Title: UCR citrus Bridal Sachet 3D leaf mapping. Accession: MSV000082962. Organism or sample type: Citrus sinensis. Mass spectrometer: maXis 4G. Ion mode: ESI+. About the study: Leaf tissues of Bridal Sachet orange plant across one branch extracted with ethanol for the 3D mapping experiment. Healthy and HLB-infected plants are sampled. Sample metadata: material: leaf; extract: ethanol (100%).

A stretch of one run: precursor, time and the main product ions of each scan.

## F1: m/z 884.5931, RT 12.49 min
89.048; I=13
121.062; I=7
133.083; I=29
134.086; I=11
135.080; I=6
147.125; I=6
186.075; I=6
233.186; I=22
259.206; I=7
277.218; I=16
303.209; I=6
321.244; I=7
599.761; I=8
713.442; I=41
714.452; I=19
715.440; I=9
867.576; I=12
884.599; I=100

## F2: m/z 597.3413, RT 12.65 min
77.033; I=3
113.134; I=4
175.134; I=3
264.854; I=3
276.085; I=5
290.847; I=4
317.118; I=3
352.836; I=5
361.798; I=3
424.836; I=3
434.872; I=6
509.279; I=2
516.263; I=3
579.341; I=2
595.287; I=3
595.351; I=25
595.516; I=3
597.346; I=100

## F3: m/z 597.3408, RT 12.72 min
90.972; I=3
197.062; I=3
258.997; I=2
319.133; I=4
344.982; I=2
404.702; I=3
465.187; I=2
466.838; I=2
478.799; I=3
500.806; I=4
560.201; I=2
566.305; I=2
577.193; I=3
594.359; I=3
594.391; I=3
595.253; I=3
595.354; I=15
597.344; I=100

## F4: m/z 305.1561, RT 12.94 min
216.124; I=5
303.148; I=15
305.159; I=100

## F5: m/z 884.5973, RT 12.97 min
87.041; I=7
89.054; I=16
121.046; I=7
133.082; I=27
145.062; I=6
147.081; I=8
150.071; I=6
233.188; I=7
234.188; I=9
277.224; I=29
284.825; I=7
419.229; I=8
713.439; I=84
714.448; I=22
716.465; I=7
757.467; I=9
868.575; I=7
884.602; I=100

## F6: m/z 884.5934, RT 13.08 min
89.055; I=8
123.078; I=6
131.069; I=8
133.086; I=7
165.091; I=7
185.079; I=7
191.103; I=7
233.189; I=40
234.198; I=9
287.190; I=7
309.188; I=8
397.243; I=8
491.281; I=6
713.446; I=73
713.594; I=7
714.451; I=33
715.429; I=7
884.599; I=100

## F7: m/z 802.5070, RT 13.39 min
133.082; I=3
171.071; I=4
201.074; I=3
233.190; I=3
243.118; I=4
259.110; I=3
287.149; I=5
375.199; I=6
391.195; I=3
463.261; I=3
523.276; I=3
551.314; I=4
669.419; I=7
729.421; I=4
798.536; I=7
799.497; I=3
799.548; I=3
802.504; I=100

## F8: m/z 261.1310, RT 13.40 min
90.971; I=12
91.969; I=7
195.970; I=5
261.132; I=100

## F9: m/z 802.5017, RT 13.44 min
133.085; I=3
134.093; I=2
185.076; I=3
199.095; I=3
200.099; I=3
226.961; I=3
233.192; I=4
273.133; I=2
347.175; I=3
376.229; I=2
420.232; I=2
493.311; I=4
523.273; I=5
669.419; I=4
729.403; I=3
781.532; I=2
798.555; I=9
802.502; I=100

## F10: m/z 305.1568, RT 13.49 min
80.942; I=5
236.989; I=6
303.141; I=6
305.159; I=100

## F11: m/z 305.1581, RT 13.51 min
212.235; I=4
264.961; I=6
270.870; I=7
303.141; I=29
305.157; I=100

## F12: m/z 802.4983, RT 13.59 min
199.094; I=4
287.153; I=5
303.140; I=3
375.195; I=5
391.194; I=4
419.228; I=3
435.222; I=4
463.255; I=4
479.248; I=3
669.415; I=6
670.414; I=7
687.398; I=3
729.405; I=3
798.550; I=9
799.474; I=3
799.539; I=4
799.576; I=4
802.502; I=100

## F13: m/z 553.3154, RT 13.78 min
133.084; I=6
148.931; I=4
159.965; I=4
162.997; I=8
199.091; I=7
217.007; I=6
226.948; I=4
254.823; I=4
262.934; I=4
362.248; I=5
423.843; I=4
437.928; I=4
460.817; I=4
507.303; I=5
550.629; I=27
551.328; I=55
551.626; I=6
553.321; I=100

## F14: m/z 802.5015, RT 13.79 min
155.064; I=3
171.061; I=4
199.099; I=5
232.094; I=3
233.186; I=4
287.148; I=3
311.295; I=3
331.169; I=6
375.194; I=4
460.951; I=3
463.241; I=4
480.246; I=3
523.273; I=4
669.424; I=7
798.543; I=13
799.518; I=4
799.559; I=5
802.501; I=100

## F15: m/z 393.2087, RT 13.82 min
90.973; I=18
158.964; I=6
205.003; I=4
226.948; I=18
391.166; I=9
391.199; I=25
393.212; I=100

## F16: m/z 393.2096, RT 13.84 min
90.973; I=6
177.110; I=4
223.038; I=5
226.950; I=10
356.142; I=4
391.157; I=3
391.194; I=15
393.208; I=100

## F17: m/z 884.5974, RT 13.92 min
89.055; I=23
90.059; I=8
131.079; I=14
133.084; I=28
134.088; I=9
227.126; I=9
233.188; I=24
277.215; I=57
359.213; I=9
647.231; I=10
655.382; I=10
713.445; I=67
714.454; I=24
715.440; I=9
846.502; I=9
867.558; I=9
868.590; I=8
884.593; I=100

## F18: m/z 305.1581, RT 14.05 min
91.051; I=7
212.240; I=6
248.081; I=9
303.140; I=11
303.183; I=6
305.159; I=100

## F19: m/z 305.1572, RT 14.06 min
80.943; I=5
303.138; I=10
305.155; I=100

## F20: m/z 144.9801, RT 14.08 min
121.963; I=100
123.961; I=7
131.958; I=27
133.959; I=11
144.981; I=42

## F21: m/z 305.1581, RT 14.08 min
113.056; I=6
137.981; I=6
199.122; I=5
280.990; I=6
303.115; I=4
303.145; I=9
305.157; I=100

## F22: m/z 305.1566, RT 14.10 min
80.941; I=6
91.051; I=5
113.057; I=7
128.950; I=5
148.933; I=5
303.108; I=4
303.150; I=9
305.158; I=100

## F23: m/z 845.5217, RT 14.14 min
89.056; I=4
133.084; I=5
147.079; I=2
171.061; I=3
200.098; I=3
234.194; I=2
311.290; I=3
346.780; I=2
479.250; I=4
713.440; I=4
713.467; I=5
714.472; I=3
758.474; I=2
774.460; I=3
841.574; I=15
842.572; I=7
842.621; I=3
845.523; I=100

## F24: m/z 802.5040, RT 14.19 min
89.058; I=4
133.080; I=4
199.096; I=2
243.123; I=4
246.109; I=3
271.150; I=4
287.152; I=4
331.173; I=2
523.275; I=3
567.295; I=3
669.420; I=8
670.441; I=4
671.418; I=3
729.397; I=4
798.552; I=6
799.504; I=2
799.563; I=4
802.501; I=100

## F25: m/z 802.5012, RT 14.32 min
199.095; I=4
235.193; I=3
271.147; I=3
287.147; I=4
311.295; I=4
330.996; I=3
375.208; I=6
403.231; I=4
419.225; I=4
551.308; I=4
567.303; I=8
669.417; I=15
670.417; I=4
729.403; I=5
798.548; I=10
799.484; I=3
799.548; I=9
802.500; I=100

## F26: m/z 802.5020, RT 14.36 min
165.090; I=3
235.200; I=3
243.118; I=3
277.217; I=4
311.296; I=41
312.301; I=13
375.201; I=3
391.189; I=3
551.300; I=4
581.369; I=3
669.412; I=4
669.431; I=4
729.405; I=3
798.559; I=7
798.646; I=12
799.545; I=4
799.645; I=10
802.501; I=100

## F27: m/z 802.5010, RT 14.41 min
89.057; I=3
90.974; I=3
171.063; I=3
199.094; I=4
243.120; I=7
311.296; I=11
312.304; I=6
347.174; I=3
551.296; I=4
567.300; I=3
669.424; I=6
781.527; I=3
798.553; I=7
798.650; I=3
799.494; I=3
799.543; I=5
799.768; I=3
802.498; I=100

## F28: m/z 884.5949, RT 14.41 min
89.057; I=12
131.072; I=6
133.082; I=22
134.089; I=8
167.107; I=6
191.102; I=5
220.968; I=5
233.188; I=15
277.218; I=11
551.310; I=7
581.361; I=5
713.453; I=17
714.459; I=6
757.465; I=9
758.466; I=6
801.501; I=5
880.627; I=6
884.593; I=100

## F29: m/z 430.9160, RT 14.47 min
89.060; I=12
133.083; I=39
134.018; I=8
158.961; I=12
162.993; I=15
177.107; I=17
179.111; I=9
223.159; I=9
226.947; I=100
230.984; I=9
293.084; I=10
362.251; I=15
374.975; I=10
384.023; I=14
415.254; I=65
416.261; I=11
428.726; I=9
429.310; I=11

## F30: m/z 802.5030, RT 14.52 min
160.971; I=2
215.089; I=3
271.149; I=2
277.228; I=2
287.144; I=4
435.229; I=2
463.252; I=3
479.250; I=3
551.310; I=4
567.298; I=2
729.396; I=2
781.511; I=3
781.567; I=2
798.543; I=7
799.481; I=2
799.537; I=4
799.660; I=2
802.498; I=100

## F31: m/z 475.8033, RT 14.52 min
89.056; I=32
113.128; I=40
121.062; I=61
133.086; I=78
166.089; I=36
177.114; I=29
200.949; I=42
221.131; I=26
268.173; I=27
277.216; I=73
407.205; I=43
408.751; I=49
411.230; I=100
459.277; I=72
465.315; I=61
467.291; I=43
473.343; I=41
473.773; I=26

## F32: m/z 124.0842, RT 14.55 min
123.081; I=5
123.938; I=4
123.963; I=16
124.033; I=5
124.083; I=100
124.140; I=5

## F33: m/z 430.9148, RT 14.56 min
89.054; I=8
90.975; I=20
133.083; I=26
150.097; I=8
158.963; I=72
165.075; I=7
175.091; I=9
177.108; I=9
210.129; I=7
226.950; I=100
252.879; I=13
294.939; I=14
307.170; I=7
320.861; I=7
415.253; I=33
428.229; I=29
428.763; I=15
429.219; I=7

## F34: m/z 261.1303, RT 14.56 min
202.105; I=7
261.132; I=100

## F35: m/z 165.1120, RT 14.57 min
83.053; I=5
107.058; I=23
124.084; I=13
125.069; I=3
148.086; I=7
149.092; I=7
165.110; I=100

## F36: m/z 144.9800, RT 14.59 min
121.963; I=100
123.961; I=18
131.959; I=15
144.981; I=68

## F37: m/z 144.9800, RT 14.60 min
121.963; I=100
123.963; I=16
131.960; I=15
144.980; I=70

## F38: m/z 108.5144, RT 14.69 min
75.006; I=13
77.995; I=15
86.003; I=16
86.022; I=12
86.999; I=98
92.933; I=11
95.006; I=12
96.006; I=100

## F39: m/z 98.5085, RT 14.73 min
86.004; I=14
87.000; I=100
87.998; I=30
90.940; I=14
95.925; I=13
96.006; I=69
96.904; I=6
97.004; I=11

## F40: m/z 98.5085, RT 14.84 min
77.995; I=27
86.005; I=38
86.048; I=15
86.999; I=100
95.005; I=20
96.006; I=97

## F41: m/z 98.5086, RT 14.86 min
76.997; I=9
77.996; I=8
85.871; I=8
86.002; I=7
87.001; I=100
88.945; I=8
90.944; I=21
96.007; I=86
97.004; I=11

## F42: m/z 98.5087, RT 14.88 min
76.015; I=4
87.000; I=100
90.945; I=8
96.006; I=36

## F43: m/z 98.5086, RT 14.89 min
77.996; I=9
82.995; I=8
86.003; I=8
87.000; I=97
90.938; I=4
95.010; I=9
96.006; I=100

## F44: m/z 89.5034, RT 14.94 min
77.996; I=11
81.934; I=5
86.003; I=10
87.001; I=100

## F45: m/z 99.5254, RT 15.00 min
77.995; I=25
82.993; I=4
86.001; I=15
87.000; I=100
89.002; I=11
96.007; I=35
97.008; I=18
98.004; I=14
